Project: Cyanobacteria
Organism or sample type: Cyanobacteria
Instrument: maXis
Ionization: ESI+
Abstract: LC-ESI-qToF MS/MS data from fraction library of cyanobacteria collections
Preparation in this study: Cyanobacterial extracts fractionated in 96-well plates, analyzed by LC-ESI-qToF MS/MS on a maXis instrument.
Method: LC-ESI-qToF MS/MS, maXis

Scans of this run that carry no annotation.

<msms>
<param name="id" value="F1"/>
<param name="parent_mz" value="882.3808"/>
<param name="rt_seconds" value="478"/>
<x>128.1068 156.1033 243.1680 312.2514 359.1431 439.3531 444.1982 524.4003 571.2951 641.3802</x>
<rel_int>36 39 36 39 79 100 94 35 38 39</rel_int>
</msms>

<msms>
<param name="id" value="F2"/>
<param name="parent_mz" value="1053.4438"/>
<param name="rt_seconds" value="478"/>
<x>135.0061 261.1085 385.2465 414.7009 416.9325 623.2477 640.8205 768.5779 985.5805 1008.5001</x>
<rel_int>81 91 81 76 76 100 93 91 85 83</rel_int>
</msms>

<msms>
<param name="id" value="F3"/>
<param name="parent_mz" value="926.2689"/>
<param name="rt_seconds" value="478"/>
<x>299.1455 407.1813 494.1896 575.2243 675.3049 908.4166 922.0121 923.0140 924.4252 924.5059</x>
<rel_int>11 13 13 11 13 24 18 15 100 12</rel_int>
</msms>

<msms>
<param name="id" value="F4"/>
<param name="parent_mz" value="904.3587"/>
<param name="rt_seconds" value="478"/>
<x>158.9748 172.1237 412.1700 445.1982 593.2765 594.2827 708.3333 709.3431 710.3701 784.9427</x>
<rel_int>21 19 22 22 58 24 100 35 32 24</rel_int>
</msms>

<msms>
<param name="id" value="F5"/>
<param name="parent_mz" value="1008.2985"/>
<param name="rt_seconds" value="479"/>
<x>116.0696 226.9530 439.3483 565.3478 663.2316 664.2191 775.3471 776.3622 777.3535 1006.4629</x>
<rel_int>10 11 11 10 49 16 100 54 35 14</rel_int>
</msms>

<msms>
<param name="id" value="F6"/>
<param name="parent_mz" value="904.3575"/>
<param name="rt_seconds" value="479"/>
<x>299.1962 435.1632 538.2505 571.2921 593.2789 594.2764 708.3328 709.3407 713.2098 771.3948</x>
<rel_int>20 22 19 19 87 22 100 44 19 20</rel_int>
</msms>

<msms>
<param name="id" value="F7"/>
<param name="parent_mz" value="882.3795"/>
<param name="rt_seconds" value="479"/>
<x>156.1006 182.0628 243.1716 331.1457 359.1472 439.3516 444.1971 445.1979 555.3244 571.2932</x>
<rel_int>36 25 32 19 40 100 63 24 24 20</rel_int>
</msms>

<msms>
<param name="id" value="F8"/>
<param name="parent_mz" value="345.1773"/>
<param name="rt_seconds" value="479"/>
<x>95.0883 169.1142 185.1421 209.1608 260.2478 299.1949 313.2840 329.2786 330.2505 343.2223</x>
<rel_int>61 66 65 56 51 100 51 69 53 61</rel_int>
</msms>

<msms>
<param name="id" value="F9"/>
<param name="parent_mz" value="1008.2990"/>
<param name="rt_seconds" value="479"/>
<x>195.1227 273.1538 561.1758 663.2270 664.2344 665.2089 673.2828 775.3562 776.3696 777.3629</x>
<rel_int>16 13 13 100 37 15 20 84 22 30</rel_int>
</msms>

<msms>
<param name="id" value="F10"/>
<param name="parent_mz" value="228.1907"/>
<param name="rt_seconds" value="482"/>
<x>97.0993 99.9651 125.0053 128.9469 145.9301 170.0912 170.1120 186.9554 209.1954 213.0754</x>
<rel_int>52 49 59 54 100 54 56 99 54 55</rel_int>
</msms>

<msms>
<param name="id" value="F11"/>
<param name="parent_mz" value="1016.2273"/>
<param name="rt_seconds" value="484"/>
<x>926.3792 927.3807 948.4270 949.4253 950.4267 951.4315 952.4346</x>
<rel_int>7 7 100 69 33 13 6</rel_int>
</msms>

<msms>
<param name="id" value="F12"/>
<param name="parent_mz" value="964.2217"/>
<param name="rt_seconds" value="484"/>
<x>181.1570 226.9512 388.2801 632.7982 864.3561 920.3597 921.3698 946.3975 948.3710 962.5037</x>
<rel_int>26 29 30 27 41 33 38 100 28 39</rel_int>
</msms>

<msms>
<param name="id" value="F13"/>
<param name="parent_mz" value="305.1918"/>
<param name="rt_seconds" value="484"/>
<x>167.1047 171.1153 191.1783 207.1422 221.1535 235.1704 259.2025 269.2266 287.2405 288.2425</x>
<rel_int>29 33 39 36 100 46 51 48 42 34</rel_int>
</msms>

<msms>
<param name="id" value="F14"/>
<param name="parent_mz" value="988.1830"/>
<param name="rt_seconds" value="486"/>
<x>501.1481 869.2995 888.2813 891.2585 926.3717 927.3778 928.3618 970.3515 971.3633 972.3474</x>
<rel_int>66 41 58 43 85 65 44 80 80 100</rel_int>
</msms>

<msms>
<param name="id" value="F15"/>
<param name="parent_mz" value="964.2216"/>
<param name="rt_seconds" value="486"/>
<x>109.0994 388.8963 486.3020 689.2695 726.4882 764.2783 877.4229 902.4164 904.4094 959.9291</x>
<rel_int>72 72 65 86 62 61 61 74 100 62</rel_int>
</msms>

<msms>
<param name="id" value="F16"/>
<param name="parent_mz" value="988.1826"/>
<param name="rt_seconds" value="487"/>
<x>628.3060 716.2292 745.3031 787.2662 890.2962 929.3706 956.3436 970.3539 971.3499 972.3625</x>
<rel_int>49 47 52 58 55 57 46 92 54 100</rel_int>
</msms>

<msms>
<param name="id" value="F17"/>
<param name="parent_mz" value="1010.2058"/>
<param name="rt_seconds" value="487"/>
<x>188.0996 199.0671 226.9451 297.1559 828.3416 878.5123 926.3774 942.5140 948.4238 949.4245</x>
<rel_int>11 12 11 13 13 12 15 16 100 31</rel_int>
</msms>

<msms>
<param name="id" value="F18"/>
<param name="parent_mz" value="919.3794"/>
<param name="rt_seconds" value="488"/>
<x>409.0563 553.2225 666.4285 728.4477 729.4861 789.4016 789.9952 858.4197 876.3989 906.4170</x>
<rel_int>55 54 67 72 69 54 60 56 57 100</rel_int>
</msms>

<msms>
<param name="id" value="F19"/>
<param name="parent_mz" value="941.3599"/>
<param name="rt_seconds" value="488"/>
<x>179.0873 185.1287 203.0706 235.1044 627.4484 761.4303 847.3661 886.4341 916.4018 930.4155</x>
<rel_int>41 43 46 39 43 41 50 80 43 100</rel_int>
</msms>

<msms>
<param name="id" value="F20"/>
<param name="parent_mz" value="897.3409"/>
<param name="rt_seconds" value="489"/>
<x>201.1275 244.1381 326.1740 420.2106 441.2910 692.7001 749.7429 785.4019 866.4020 883.6809</x>
<rel_int>79 77 85 84 80 100 77 85 80 80</rel_int>
</msms>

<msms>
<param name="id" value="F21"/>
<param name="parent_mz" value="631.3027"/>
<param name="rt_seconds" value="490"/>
<x>135.1174 257.0386 357.2088 358.8503 438.2449 513.3491 514.7759 597.4480 611.8717 629.4399</x>
<rel_int>23 25 22 22 23 28 25 23 24 100</rel_int>
</msms>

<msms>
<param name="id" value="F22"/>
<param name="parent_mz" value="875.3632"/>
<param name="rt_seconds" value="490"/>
<x>334.1896 455.1646 486.2358 683.4427 684.4448 685.4409 708.1292 745.3900 872.4789 873.5192</x>
<rel_int>50 66 54 100 53 52 51 52 57 77</rel_int>
</msms>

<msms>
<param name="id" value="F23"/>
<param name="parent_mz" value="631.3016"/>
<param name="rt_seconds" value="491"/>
<x>195.1228 297.2452 325.2164 349.2087 493.3340 503.8906 548.1238 612.4375 628.4338 629.4363</x>
<rel_int>38 41 38 42 39 44 40 38 38 100</rel_int>
</msms>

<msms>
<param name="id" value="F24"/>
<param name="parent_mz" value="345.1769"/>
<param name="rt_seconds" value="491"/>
<x>111.0449 132.9932 143.0671 158.9994 252.2377 323.2195 324.2075 333.1935 343.1274 343.2224</x>
<rel_int>63 65 57 64 64 57 63 67 61 100</rel_int>
</msms>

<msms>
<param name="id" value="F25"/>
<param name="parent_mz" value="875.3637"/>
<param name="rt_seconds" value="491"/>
<x>231.1883 395.1934 418.2670 592.0870 621.3946 665.5045 683.4346 763.3964 872.4901 873.4787</x>
<rel_int>42 64 47 41 45 48 99 58 100 80</rel_int>
</msms>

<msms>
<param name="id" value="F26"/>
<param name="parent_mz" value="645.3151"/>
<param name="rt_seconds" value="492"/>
<x>277.1476 429.2984 513.3494 514.3500 529.3559 609.4023 627.4227 628.2980 630.2911 643.4269</x>
<rel_int>50 35 100 51 30 27 30 32 44 29</rel_int>
</msms>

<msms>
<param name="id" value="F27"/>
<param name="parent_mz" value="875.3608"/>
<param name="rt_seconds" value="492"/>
<x>110.1095 222.1059 626.3668 683.4353 684.4377 763.3872 765.4013 766.4288 836.4864 872.4697</x>
<rel_int>23 30 31 66 41 38 32 26 26 100</rel_int>
</msms>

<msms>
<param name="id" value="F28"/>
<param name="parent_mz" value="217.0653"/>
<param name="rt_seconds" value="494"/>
<x>158.9644 173.0835 177.1515 192.1271 211.0588 215.0872 215.1214 215.1543</x>
<rel_int>93 48 59 88 57 67 100 69</rel_int>
</msms>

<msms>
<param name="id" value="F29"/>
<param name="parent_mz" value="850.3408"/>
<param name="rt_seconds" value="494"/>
<x>290.2436 291.2280 362.9287 427.1936 486.3234 504.3151 618.3697 619.3817 834.4863 847.5955</x>
<rel_int>100 56 56 69 63 74 54 61 76 57</rel_int>
</msms>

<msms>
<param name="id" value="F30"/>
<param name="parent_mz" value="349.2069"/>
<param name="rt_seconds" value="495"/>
<x>123.1195 157.0844 217.1643 279.1092 283.2196 283.2431 305.1395 326.8862 331.7282 338.6899</x>
<rel_int>90 100 86 88 88 86 96 94 96 90</rel_int>
</msms>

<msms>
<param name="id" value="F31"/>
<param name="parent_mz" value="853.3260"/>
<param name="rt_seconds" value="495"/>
<x>165.0918 247.2052 290.2462 291.2476 412.2545 434.7201 849.4709 850.4157 850.4598 851.4666</x>
<rel_int>50 99 50 95 53 50 59 100 92 91</rel_int>
</msms>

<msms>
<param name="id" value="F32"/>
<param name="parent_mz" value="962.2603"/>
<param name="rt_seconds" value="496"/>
<x>226.9783 846.4045 862.3391 863.3944 864.3428 897.5002 901.4327 930.4119 944.4264 946.4443</x>
<rel_int>59 61 59 76 88 100 66 69 70 91</rel_int>
</msms>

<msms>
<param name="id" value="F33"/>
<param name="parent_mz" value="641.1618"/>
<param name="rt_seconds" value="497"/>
<x>145.1022 226.9544 289.2047 371.2397 375.2303 461.2427 502.8287 525.1835 563.3052 639.3979</x>
<rel_int>35 34 33 36 35 34 38 55 100 66</rel_int>
</msms>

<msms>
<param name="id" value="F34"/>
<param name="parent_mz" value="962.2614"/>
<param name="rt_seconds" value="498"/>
<x>265.9613 402.2886 502.3254 507.1264 606.1719 861.4054 897.5137 900.4312 930.4128 944.4292</x>
<rel_int>48 71 50 58 58 49 55 57 90 100</rel_int>
</msms>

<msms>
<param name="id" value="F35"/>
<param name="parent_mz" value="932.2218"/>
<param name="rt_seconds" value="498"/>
<x>657.2717 731.2895 831.3520 832.2940 870.3905 900.3572 914.3718 915.3811 928.4622 929.4600</x>
<rel_int>57 60 100 58 93 79 58 66 87 63</rel_int>
</msms>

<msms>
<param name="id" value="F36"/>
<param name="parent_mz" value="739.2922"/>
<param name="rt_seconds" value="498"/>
<x>212.0403 226.9517 315.9391 668.4754 703.4488 704.4466 705.4609 735.5249 736.5851 737.5073</x>
<rel_int>23 32 27 28 100 54 74 52 33 20</rel_int>
</msms>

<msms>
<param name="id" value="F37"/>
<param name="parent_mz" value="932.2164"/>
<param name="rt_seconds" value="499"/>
<x>250.1549 731.3043 800.2953 831.3458 832.3043 871.3910 888.3754 910.4068 914.3810 928.4412</x>
<rel_int>64 72 63 70 61 77 76 65 88 100</rel_int>
</msms>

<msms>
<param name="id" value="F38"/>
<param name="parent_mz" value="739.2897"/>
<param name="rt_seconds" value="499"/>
<x>226.9497 315.0039 537.0505 610.3606 670.9304 703.4516 704.4543 705.4557 706.1548 735.5057</x>
<rel_int>20 19 22 18 17 100 80 43 17 17</rel_int>
</msms>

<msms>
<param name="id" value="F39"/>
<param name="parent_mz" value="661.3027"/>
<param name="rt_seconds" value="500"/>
<x>181.0859 226.9513 237.1700 259.1258 263.1629 277.2153 285.1499 511.3336 529.3548 628.3882</x>
<rel_int>71 90 77 72 65 73 75 100 72 70</rel_int>
</msms>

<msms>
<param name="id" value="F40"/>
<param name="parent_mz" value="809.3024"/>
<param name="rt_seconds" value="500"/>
<x>111.0456 135.0789 211.1324 235.9917 343.1740 434.2870 589.2751 697.4023 723.3314 807.4805</x>
<rel_int>85 88 79 77 76 82 73 100 88 79</rel_int>
</msms>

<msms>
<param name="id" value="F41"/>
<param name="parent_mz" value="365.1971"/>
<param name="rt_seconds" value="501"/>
<x>110.0322 149.0950 179.1078 222.1587 223.1665 263.1617 264.1668 327.1984 347.2552 363.1683</x>
<rel_int>8 11 8 10 11 100 12 8 23 8</rel_int>
</msms>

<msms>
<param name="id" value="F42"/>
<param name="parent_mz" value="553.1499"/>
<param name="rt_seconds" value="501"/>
<x>109.0983 131.0922 137.1011 155.0077 169.1031 366.2794 452.5386 482.7715 536.4250 551.3474</x>
<rel_int>32 32 32 32 38 34 31 44 34 100</rel_int>
</msms>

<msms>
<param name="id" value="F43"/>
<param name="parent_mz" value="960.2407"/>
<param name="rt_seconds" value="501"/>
<x>160.0774 359.2344 430.3770 532.2808 553.2588 554.2587 840.3390 846.4169 863.3661 910.3328</x>
<rel_int>57 61 78 53 100 77 57 52 51 49</rel_int>
</msms>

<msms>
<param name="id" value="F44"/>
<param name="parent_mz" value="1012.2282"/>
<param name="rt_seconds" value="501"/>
<x>203.0897 226.9483 516.2305 517.2395 926.4099 948.4263 949.4312 950.4323 994.4149 995.4138</x>
<rel_int>39 60 100 38 40 57 38 49 53 58</rel_int>
</msms>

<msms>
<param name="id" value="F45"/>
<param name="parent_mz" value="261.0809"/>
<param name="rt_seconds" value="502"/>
<x>119.0829 192.9572 197.9169 201.0419 241.1617 259.0739 259.1099 259.2693</x>
<rel_int>69 89 76 73 71 66 100 71</rel_int>
</msms>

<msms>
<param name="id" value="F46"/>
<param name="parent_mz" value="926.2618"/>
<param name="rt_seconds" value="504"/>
<x>281.1297 377.1724 503.1926 814.3151 876.4030 877.4087 894.4191 908.4303 909.4363 924.4265</x>
<rel_int>41 54 42 46 59 52 41 100 54 48</rel_int>
</msms>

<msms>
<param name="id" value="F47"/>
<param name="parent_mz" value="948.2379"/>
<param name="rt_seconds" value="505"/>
<x>766.3889 809.4564 836.3138 847.3707 848.3304 902.4197 903.4408 930.4127 931.4243 946.4055</x>
<rel_int>15 16 12 19 12 32 24 16 13 100</rel_int>
</msms>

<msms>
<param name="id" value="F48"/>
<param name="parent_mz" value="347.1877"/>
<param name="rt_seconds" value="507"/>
<x>143.0710 155.0871 161.0988 194.1339 215.1974 241.0970 317.8473 333.7021 345.2399 345.2747</x>
<rel_int>36 37 40 41 35 34 43 44 100 41</rel_int>
</msms>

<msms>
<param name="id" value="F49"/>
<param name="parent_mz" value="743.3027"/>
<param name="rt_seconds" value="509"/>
<x>244.1186 298.0479 425.3326 487.4433 525.2578 544.3531 551.3527 552.3547 631.3190 632.3356</x>
<rel_int>19 19 22 24 24 27 100 55 87 22</rel_int>
</msms>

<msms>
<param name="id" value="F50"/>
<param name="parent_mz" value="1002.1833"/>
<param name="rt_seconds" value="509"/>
<x>787.2650 789.2585 833.2247 902.2830 902.3395 925.3914 940.3704 984.3754 985.3787 987.3696</x>
<rel_int>66 54 59 48 63 64 68 100 66 96</rel_int>
</msms>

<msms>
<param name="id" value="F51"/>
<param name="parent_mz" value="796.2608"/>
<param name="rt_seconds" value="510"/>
<x>137.0967 192.1384 234.1505 334.1973 430.2162 433.2521 778.4036 779.4057 780.4031 781.3967</x>
<rel_int>12 15 21 16 20 14 100 29 45 15</rel_int>
</msms>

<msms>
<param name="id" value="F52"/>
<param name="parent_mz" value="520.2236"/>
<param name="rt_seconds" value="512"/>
<x>166.0947 306.2029 361.2632 383.1496 391.2346 406.2527 459.7213 517.3760 518.3460 518.4359</x>
<rel_int>24 100 26 24 24 34 23 45 36 24</rel_int>
</msms>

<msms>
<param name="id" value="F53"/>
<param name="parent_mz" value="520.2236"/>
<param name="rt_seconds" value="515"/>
<x>194.0863 306.2032 358.2577 406.2545 426.1653 483.4048 485.2942 517.3019 517.3781 518.3365</x>
<rel_int>16 32 14 29 18 16 15 22 21 100</rel_int>
</msms>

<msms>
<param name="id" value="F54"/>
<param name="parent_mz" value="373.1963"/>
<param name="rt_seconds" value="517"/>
<x>119.0806 132.1033 180.0515 192.9377 220.1435 311.1950 313.2131 333.0585 353.2777 371.1770</x>
<rel_int>54 93 55 56 62 54 52 52 51 100</rel_int>
</msms>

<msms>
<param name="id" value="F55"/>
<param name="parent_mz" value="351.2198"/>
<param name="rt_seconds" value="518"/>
<x>174.0837 185.0437 208.1510 293.1794 312.3086 333.2759 334.2977 348.2589 349.1845 351.2244</x>
<rel_int>18 17 22 25 20 21 18 30 100 35</rel_int>
</msms>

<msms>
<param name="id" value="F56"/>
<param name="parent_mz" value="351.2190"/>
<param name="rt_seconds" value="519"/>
<x>107.0872 109.0647 110.1020 304.2399 311.1524 327.1867 331.2990 336.2538 349.1828 349.7033</x>
<rel_int>16 16 16 15 14 14 21 15 100 15</rel_int>
</msms>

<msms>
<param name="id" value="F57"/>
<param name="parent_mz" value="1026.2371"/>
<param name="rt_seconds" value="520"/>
<x>290.0326 356.9103 431.1803 433.2718 456.2360 516.2410 745.3846 929.3494 960.8351 1008.4112</x>
<rel_int>66 82 66 78 77 71 70 100 75 82</rel_int>
</msms>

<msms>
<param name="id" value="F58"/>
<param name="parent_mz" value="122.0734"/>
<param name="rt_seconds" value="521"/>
<x>92.0444 103.9541 105.0722 106.0643 107.0524 107.0734 112.0883 113.0912 120.0837</x>
<rel_int>25 39 28 53 28 100 33 28 22</rel_int>
</msms>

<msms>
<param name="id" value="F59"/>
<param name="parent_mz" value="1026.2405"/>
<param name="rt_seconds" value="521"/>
<x>157.0706 399.3314 479.1928 522.2471 633.3394 816.8045 928.4117 946.4401 981.5291 995.4107</x>
<rel_int>81 78 78 91 79 86 78 93 79 100</rel_int>
</msms>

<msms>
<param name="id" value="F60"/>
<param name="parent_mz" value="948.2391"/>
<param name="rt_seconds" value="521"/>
<x>246.1246 312.2033 382.9227 485.3657 791.6049 796.4100 884.4035 917.0926 929.3895 946.4086</x>
<rel_int>8 9 8 9 8 8 8 8 8 100</rel_int>
</msms>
